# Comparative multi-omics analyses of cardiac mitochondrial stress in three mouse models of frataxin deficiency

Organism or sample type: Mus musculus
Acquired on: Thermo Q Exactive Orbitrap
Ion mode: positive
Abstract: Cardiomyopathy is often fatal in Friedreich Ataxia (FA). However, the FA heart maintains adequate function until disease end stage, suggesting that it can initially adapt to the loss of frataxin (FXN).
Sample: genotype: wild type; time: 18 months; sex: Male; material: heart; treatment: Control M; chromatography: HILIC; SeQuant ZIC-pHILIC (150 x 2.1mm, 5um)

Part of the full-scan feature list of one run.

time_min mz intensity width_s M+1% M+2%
7.08 84.081 8.7e4 9 - -
7.12 95.024 1.3e5 158 - -
7.12 204.065 7.6e4 5 - -
7.12 134.071 3.6e4 10 - -
7.14 182.048 3.3e5 14 - -
7.14 118.082 3.0e5 6 - -
7.14 118.080 9.6e4 9 - -
7.14 162.112 7.8e4 17 - -
7.14 214.091 7.7e4 6 - -
7.14 255.091 6.9e4 25 - -
7.14 196.004 6.5e4 14 - -
7.14 520.133 3.0e4 5 - -
7.16 196.133 3.5e5 33 16 -
7.16 152.082 7.8e4 12 - -
7.16 118.079 7.7e4 6 - -
7.18 118.092 2.2e5 10 - -
7.18 152.107 9.7e4 21 - -
7.18 213.160 7.7e4 91 - -
7.18 685.203 6.9e4 20 - -
7.18 393.107 5.4e4 12 - -
7.20 156.042 1.7e5 14 - -
7.20 303.191 1.6e5 9 - -
7.20 346.234 1.4e5 14 - -
7.20 367.056 1.2e5 17 - -
7.20 340.068 1.0e5 15 - -
7.20 172.097 7.0e4 11 - -
7.20 536.165 5.9e4 6 - -
7.20 269.107 5.7e4 19 - -
7.22 138.043 3.4e5 14 - -
7.22 408.149 3.0e5 9 15 -
7.22 235.165 2.3e5 10 - -
7.22 635.137 1.2e5 12 33 -
7.22 510.167 7.5e4 11 - -
7.22 209.092 5.8e4 14 - -
7.22 172.170 5.6e4 15 - -
7.22 461.198 5.3e4 5 - -
7.22 170.096 4.3e4 69 - -
7.24 178.072 3.4e5 15 - -
7.24 299.091 3.3e5 15 13 -
7.24 202.108 2.4e5 12 - -
7.24 392.105 2.0e5 16 - -
7.24 264.082 1.2e5 16 - -
7.24 390.162 1.1e5 11 - -
7.24 283.114 1.0e5 11 - -
7.24 257.081 1.0e5 11 - -
7.24 575.125 9.8e4 9 - -
7.24 433.082 8.8e4 15 - -
7.24 477.175 7.5e4 7 - -
7.24 581.132 7.2e4 12 - -
7.24 794.225 7.1e4 7 - -
7.24 160.062 7.1e4 9 - -
7.24 510.182 6.6e4 7 - -
7.24 532.162 6.5e4 11 - -
7.24 241.103 4.1e4 6 - -
7.24 502.158 4.0e4 12 - -
7.24 147.076 3.9e4 15 - -
7.26 526.146 2.0e5 12 - -
7.26 184.097 1.2e5 15 - -
7.26 118.093 1.1e5 9 - -
7.26 228.232 9.8e4 102 - -
7.26 159.027 9.1e4 16 - -
7.26 181.095 6.2e4 7 - -
7.26 619.159 6.1e4 14 - -
7.26 119.035 5.3e4 12 - -
7.26 159.100 4.8e4 16 - -
7.26 163.075 4.7e4 97 - -
7.26 499.157 4.4e4 10 - -
7.26 144.138 4.2e4 10 - -
7.26 203.103 3.7e4 7 - -
7.29 311.127 3.5e5 12 17 -
7.29 332.164 2.1e5 24 11 -
7.29 136.076 1.8e5 30 - -
7.29 181.064 1.7e5 12 - -
7.29 333.109 1.2e5 11 - -
7.29 314.146 1.1e5 11 - -
7.29 270.085 9.8e4 15 - -
7.29 133.134 7.7e4 10 - -
7.29 293.116 6.5e4 9 - -
7.29 119.093 6.2e4 12 - -
7.29 164.071 6.1e4 92 - -
7.29 263.136 5.5e4 10 - -
7.29 324.090 5.3e4 12 - -
7.29 302.108 4.7e4 11 - -
7.29 118.096 4.1e4 6 - -
7.29 210.170 3.6e4 6 - -
7.31 118.083 2.5e5 6 - -
7.31 427.077 8.7e4 17 - -
7.31 146.019 8.0e4 49 - -
7.31 159.157 5.9e4 91 - -
7.31 221.092 4.5e4 10 - -
7.31 182.081 4.4e4 14 - -
7.33 365.228 1.7e5 10 - -
7.33 449.059 1.6e5 20 - -
7.33 178.134 1.1e5 22 - -
7.33 146.118 8.6e4 7 - -
7.33 108.081 6.1e4 39 - -
7.33 115.050 5.5e4 12 - -
7.33 420.332 5.4e4 31 - -
7.33 150.091 4.7e4 6 - -
7.33 178.050 4.6e4 14 - -
7.33 376.047 4.5e4 20 - -
7.33 151.050 4.1e4 12 - -
7.33 136.039 4.0e4 15 - -
7.35 189.076 1.2e5 14 - -
7.35 346.118 9.0e4 11 - -
7.35 169.079 8.6e4 96 - -
7.35 409.086 7.2e4 15 - -
7.35 147.055 5.4e4 92 - -
7.37 313.052 1.8e5 24 - -
7.37 330.140 6.3e4 10 - -
7.37 832.240 6.2e4 60 - -
7.37 166.107 6.1e4 11 - -
7.37 411.057 4.7e4 16 - -
7.37 184.073 4.6e4 13 - -
7.37 686.201 4.1e4 97 - -
7.37 164.092 4.0e4 10 - -
7.39 85.028 2.0e5 10 - -
7.39 155.054 9.1e4 10 - -
7.39 167.082 8.4e4 86 - -
7.39 190.050 4.7e4 92 - -
7.39 132.106 4.2e4 11 - -
7.39 112.076 4.1e4 15 - -
7.39 195.088 3.6e4 81 - -
7.39 206.992 3.4e4 27 - -
7.39 134.106 3.2e4 8 - -
7.39 189.066 3.1e4 14 - -
7.41 255.118 1.8e5 13 - -
7.41 293.079 1.4e5 11 - -
7.41 132.097 6.1e4 6 - -
7.41 394.063 4.5e4 11 - -
7.41 286.105 4.4e4 11 - -
7.41 202.144 4.0e4 44 - -
7.41 218.154 3.6e4 64 - -
7.43 132.097 6.3e4 9 - -
7.43 211.058 5.8e4 11 - -
7.43 94.053 4.8e4 91 - -
7.43 83.058 4.7e4 96 - -
7.43 222.044 3.4e4 11 - -
7.43 277.200 3.1e4 15 - -
7.45 271.097 1.5e5 14 - -
7.45 212.128 1.2e5 22 - -
7.45 277.100 9.8e4 11 - -
7.45 430.157 5.4e4 11 - -
7.45 176.066 5.4e4 9 - -
7.45 410.041 3.8e4 11 - -
7.47 263.031 7.6e4 19 - -
7.47 318.078 4.7e4 10 - -
7.47 334.054 4.4e4 13 - -
7.47 158.190 3.3e4 20 - -
7.47 147.092 3.3e4 14 - -
7.47 75.055 2.8e4 19 - -
7.49 186.995 3.9e4 32 - -
7.49 266.006 3.4e4 14 - -
7.49 302.974 3.1e4 12 - -
7.49 212.986 2.9e4 19 - -
7.51 162.076 8.2e4 14 - -
7.51 161.092 4.8e4 32 - -
7.51 186.034 4.1e4 70 - -
7.51 185.059 2.8e4 15 - -
7.54 171.076 1.4e5 17 - -
7.54 128.954 1.4e5 19 - -
7.54 297.991 7.1e4 47 - -
7.54 238.987 5.7e4 18 - -
7.54 338.968 4.7e4 15 - -
7.54 212.104 3.8e4 10 - -
7.54 198.011 3.6e4 18 - -
7.54 337.984 2.9e4 15 - -
7.56 262.982 2.2e5 18 - -
7.56 251.136 1.2e5 58 - -
7.56 239.019 1.2e5 20 - -
7.56 297.007 9.4e4 37 - -
7.56 364.017 7.5e4 15 - -
7.56 340.997 4.0e4 39 - -
7.56 141.005 3.8e4 29 - -
7.56 191.139 3.7e4 13 - -
7.56 404.993 3.4e4 12 - -
7.56 198.168 3.3e4 28 - -
7.56 255.981 3.0e4 15 - -
7.56 172.133 2.9e4 30 - -
7.58 247.004 1.2e5 19 - -
7.58 379.994 8.2e4 17 - -
7.58 304.008 5.9e4 22 - -
7.58 322.006 4.6e4 10 - -
7.58 245.186 4.5e4 12 - -
7.58 420.971 3.9e4 10 - -
7.58 200.997 3.0e4 15 - -
7.60 339.018 1.6e5 47 - -
7.60 254.996 6.3e4 27 - -
7.60 288.032 6.2e4 13 - -
7.60 211.996 5.9e4 12 - -
7.60 197.009 4.2e4 23 - -
7.60 209.052 3.9e4 30 - -
7.60 220.971 3.3e4 18 - -
7.60 193.002 3.3e4 56 - -
7.60 833.240 3.2e4 33 78 -
7.62 104.992 1.7e5 53 - -
7.62 178.086 5.2e4 24 - -
7.62 227.061 3.9e4 66 - -
7.62 344.984 3.5e4 15 - -
7.62 208.025 3.1e4 15 - -
